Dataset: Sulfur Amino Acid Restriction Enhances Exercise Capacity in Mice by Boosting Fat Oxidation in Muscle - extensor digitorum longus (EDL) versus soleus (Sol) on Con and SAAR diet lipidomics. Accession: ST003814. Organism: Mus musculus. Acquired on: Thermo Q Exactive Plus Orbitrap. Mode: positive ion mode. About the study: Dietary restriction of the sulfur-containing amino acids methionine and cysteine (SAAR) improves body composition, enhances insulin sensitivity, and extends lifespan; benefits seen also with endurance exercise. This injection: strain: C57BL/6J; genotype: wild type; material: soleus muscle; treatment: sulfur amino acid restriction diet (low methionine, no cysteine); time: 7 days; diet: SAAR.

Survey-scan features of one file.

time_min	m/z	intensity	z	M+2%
8.30	730.566	1.4e6	1	10
8.30	380.258	9.5e5	1	-
8.30	291.267	6.4e5	-	-
8.30	283.263	6.2e5	1	-
8.30	351.289	5.2e5	1	-
8.30	322.273	3.4e5	-	-
8.30	452.409	2.7e5	-	-
8.30	334.294	2.6e5	-	-
8.30	762.456	2.5e5	-	-
8.30	865.595	2.1e5	2	-
8.30	887.608	2.1e5	-	-
8.30	492.316	2.1e5	-	-
8.30	436.326	2.1e5	-	-
8.30	372.211	2.0e5	-	-
8.30	724.498	1.9e5	-	-
8.30	387.216	1.9e5	-	-
8.32	259.153	1.7e6	1	-
8.32	297.159	1.5e6	1	-
8.32	827.439	1.3e6	1	-
8.32	504.352	8.6e5	1	-
8.32	658.509	7.7e5	1	-
8.32	441.188	6.7e5	-	-
8.32	462.305	6.6e5	-	-
8.32	269.138	6.1e5	-	-
8.32	706.452	4.9e5	1	-
8.32	420.258	2.5e5	-	-
8.32	843.582	2.3e5	2	-
8.32	431.290	2.0e5	-	-
8.32	711.407	1.7e5	-	-
8.35	518.321	1.8e6	1	-
8.35	267.174	1.3e6	1	-
8.35	399.357	1.0e6	1	-
8.35	397.294	2.8e5	-	-
8.35	319.141	2.3e5	-	-
8.35	560.415	2.0e5	-	-
8.37	379.320	1.6e6	1	-
8.37	297.242	1.0e6	1	-
8.37	414.320	8.2e5	1	-
8.37	492.323	3.7e5	1	-
8.37	562.401	3.6e5	1	-
8.37	571.237	3.4e5	-	-
8.37	314.268	3.4e5	-	-
8.37	419.276	2.7e5	-	-
8.37	821.569	2.2e5	2	-
8.37	337.190	2.1e5	-	-
8.39	475.297	1.5e6	1	-
8.39	333.276	1.4e6	1	-
8.39	463.130	6.5e5	1	-
8.39	371.100	5.8e5	1	-
8.39	297.082	5.6e5	-	-
8.39	445.119	3.8e5	-	-
8.39	293.283	3.7e5	-	-
8.39	298.346	2.1e5	-	-
8.39	476.373	2.0e5	-	-
8.39	281.051	1.9e5	-	-
8.39	480.156	1.8e5	-	-
8.39	548.386	1.7e5	-	-
8.39	299.061	1.7e5	-	-
8.42	267.210	1.7e6	1	-
8.42	285.184	9.9e5	1	-
8.42	430.388	3.6e5	-	-
8.42	275.273	3.6e5	-	-
8.42	410.398	3.5e5	-	-
8.42	356.352	2.9e5	-	-
8.42	386.305	2.9e5	-	-
8.42	799.556	2.8e5	2	-
8.42	788.608	2.7e5	-	-
8.42	315.229	2.2e5	-	-
8.42	307.166	2.1e5	-	-
8.42	323.218	1.7e5	-	-
8.44	369.383	8.6e5	1	-
8.44	490.316	5.3e5	-	-
8.44	400.378	3.4e5	-	-
8.44	777.543	2.7e5	2	-
8.44	473.289	2.2e5	-	-
8.44	270.315	1.8e5	-	-
8.46	452.373	1.6e6	1	-
8.46	307.226	2.2e5	-	-
8.46	449.362	1.8e5	-	-
8.49	454.292	3.7e5	-	-
8.49	370.295	3.6e5	-	-
8.51	363.286	1.6e6	1	-
8.51	570.457	1.5e6	1	-
8.51	336.325	1.1e6	1	-
8.51	426.393	5.3e5	1	-
8.51	733.517	3.9e5	2	-
8.51	407.336	3.7e5	-	-
8.51	383.351	3.7e5	-	-
8.51	429.318	2.8e5	-	-
8.51	755.530	2.8e5	2	-
8.51	376.318	2.5e5	-	-
8.51	319.299	2.2e5	-	-
8.51	392.313	2.0e5	-	-
8.54	363.325	8.1e5	1	-
8.54	398.362	5.7e5	1	-
8.54	706.452	5.6e5	1	-
8.54	480.441	5.1e5	1	-
8.54	403.317	4.5e5	-	-
8.54	305.282	3.7e5	-	-
8.54	472.399	1.7e5	-	-
8.56	468.441	1.6e6	1	-
8.56	313.216	1.3e6	1	-
8.56	454.425	9.7e5	1	-
8.56	482.456	5.6e5	1	-
8.56	717.613	2.8e5	1	-
8.56	330.242	2.4e5	-	-
8.56	544.337	1.8e5	-	-
8.58	372.229	1.4e6	1	29
8.58	269.190	1.2e6	1	-
8.58	711.504	4.1e5	2	-
8.58	393.336	3.3e5	-	-
8.58	345.239	2.7e5	-	-
8.58	377.185	1.7e5	-	-
8.61	271.241	1.5e6	1	-
8.61	400.320	5.4e5	1	-
8.61	375.325	1.7e5	-	-
8.63	329.244	1.6e6	1	-
8.63	363.310	1.4e6	1	-
8.63	380.336	1.1e6	-	-
8.63	342.308	7.7e5	-	-
8.63	265.195	5.1e5	-	-
8.63	253.195	5.0e5	1	-
8.63	346.273	4.1e5	-	-
8.63	482.419	4.1e5	1	-
8.63	385.292	4.1e5	-	-
8.63	310.237	4.0e5	-	-
8.63	689.491	3.8e5	2	-
8.63	552.498	2.7e5	1	-
8.63	453.393	2.5e5	-	-
8.63	490.248	2.5e5	-	-
8.63	500.430	2.5e5	-	-
8.63	433.328	2.5e5	-	-
8.63	341.247	2.4e5	-	-
8.63	465.393	2.4e5	-	-
8.63	760.577	1.9e5	-	-
8.65	325.309	5.4e5	-	-
8.65	451.378	3.7e5	1	-
8.65	411.346	2.6e5	-	-
8.65	437.362	2.2e5	-	-
8.68	538.483	4.8e5	1	-
8.68	690.457	4.2e5	1	-
8.68	667.478	3.3e5	2	-
8.68	372.347	2.4e5	-	-
8.70	293.247	1.6e6	1	-
8.70	344.315	1.1e6	1	-
8.70	394.367	6.8e5	1	-
8.70	267.268	5.6e5	-	-
8.70	380.352	5.2e5	1	-
8.70	716.551	2.8e5	1	-
8.70	273.257	1.8e5	-	-
8.73	416.336	9.3e5	1	-
8.73	645.465	3.5e5	2	-
8.73	377.302	3.1e5	-	-
8.73	323.175	3.0e5	-	-
8.75	299.258	1.1e6	1	-
8.75	439.377	1.0e6	1	-
8.75	253.252	8.5e5	-	-
8.75	456.404	7.0e5	1	-
8.75	484.436	4.0e5	1	-
8.75	461.360	3.9e5	1	-
8.75	538.316	3.4e5	1	-
8.75	526.483	2.7e5	-	-
8.75	343.187	1.9e5	-	-
8.75	587.232	1.8e5	-	-
8.75	570.472	1.8e5	-	-
8.75	510.355	1.8e5	-	-
8.77	319.284	1.2e6	1	-
8.77	341.266	5.7e5	-	-
8.77	672.525	5.0e5	1	-
8.77	623.452	3.0e5	2	-
8.77	336.310	2.7e5	-	-
8.77	285.161	2.1e5	-	-
8.80	293.208	5.4e5	-	-
8.82	352.320	1.5e6	1	-
8.82	334.237	1.1e6	1	-
8.82	393.372	5.2e5	-	-
8.82	322.243	5.1e5	-	-
8.82	333.299	4.3e5	-	-
8.82	388.105	3.5e5	-	-
8.82	395.351	3.1e5	-	-
8.82	374.302	3.0e5	-	-
8.82	601.439	2.9e5	2	-
8.82	375.361	2.6e5	-	-
8.82	285.242	2.3e5	-	-
8.82	554.477	2.2e5	-	-
8.82	433.365	2.1e5	-	-
8.84	631.469	5.0e5	1	-
8.84	293.174	3.6e5	-	-
8.84	385.378	3.0e5	-	-
8.84	384.383	2.8e5	-	-
8.84	407.351	2.7e5	-	-
8.84	556.456	1.9e5	-	-
8.84	386.381	1.7e5	-	-
8.87	628.499	6.1e5	1	-
8.87	351.206	3.3e5	-	-
8.87	377.232	2.7e5	-	-
8.87	443.334	2.5e5	-	-
8.87	350.198	2.3e5	-	-
8.89	281.247	1.6e6	1	-
8.89	391.356	2.8e5	-	-
